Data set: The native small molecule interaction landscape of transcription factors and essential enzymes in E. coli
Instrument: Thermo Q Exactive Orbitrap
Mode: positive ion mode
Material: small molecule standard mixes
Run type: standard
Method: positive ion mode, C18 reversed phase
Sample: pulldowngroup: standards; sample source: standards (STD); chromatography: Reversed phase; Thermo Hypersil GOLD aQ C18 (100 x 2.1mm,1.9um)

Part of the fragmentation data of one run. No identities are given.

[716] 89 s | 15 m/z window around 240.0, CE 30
72.938 5
163.086 13
180.888 13
197.890 7
208.883 28
215.901 10
224.898 12
224.927 16
226.893 100
236.877 9

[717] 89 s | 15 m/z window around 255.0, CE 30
95.061 95
99.067 17
117.048 81
134.956 6
150.951 7
159.070 100
178.946 8
196.956 11
211.101 6
253.122 32

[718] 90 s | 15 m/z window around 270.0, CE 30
56.050 9
72.081 10
74.061 16
116.107 10
145.064 17
190.086 15
225.123 9
226.893 19
267.170 100
268.173 15

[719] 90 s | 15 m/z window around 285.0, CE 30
208.883 41
218.868 34
224.927 84
226.893 100
254.888 33
264.873 43
274.909 87
282.883 45
284.893 34
284.931 69

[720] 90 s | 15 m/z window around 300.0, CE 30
61.011 7
95.061 100
130.065 6
200.978 6
208.883 5
218.868 6
224.927 5
226.893 12
254.887 7
274.910 6

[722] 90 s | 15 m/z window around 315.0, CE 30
95.061 90
136.977 8
196.980 27
198.978 12
226.894 9
273.022 58
275.021 29
284.002 16
309.040 10
315.044 100

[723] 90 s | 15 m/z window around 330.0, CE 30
134.956 42
150.951 57
178.946 65
196.956 69
226.893 70
264.872 66
282.883 63
286.873 37
296.857 39
314.867 100

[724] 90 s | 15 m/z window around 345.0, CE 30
61.011 11
77.042 28
91.058 26
93.037 38
95.061 100
307.042 71
312.902 14
329.323 36
330.326 11
330.912 17

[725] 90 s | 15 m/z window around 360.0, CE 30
51.941 29
226.893 50
254.888 25
308.807 40
314.819 32
314.866 39
326.818 26
336.802 100
350.941 38
352.848 54

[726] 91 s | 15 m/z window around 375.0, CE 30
55.935 27
102.128 74
226.893 53
267.939 33
296.856 27
314.866 81
336.804 37
352.847 98
352.907 100
368.892 28

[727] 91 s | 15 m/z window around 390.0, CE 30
51.941 47
55.935 27
91.055 25
149.023 100
196.957 32
226.894 50
308.807 27
336.802 63
352.908 69
374.833 44

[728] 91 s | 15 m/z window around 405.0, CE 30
51.941 35
55.935 28
208.882 53
226.893 100
264.873 38
282.883 40
308.809 42
324.876 33
336.800 69
342.888 31
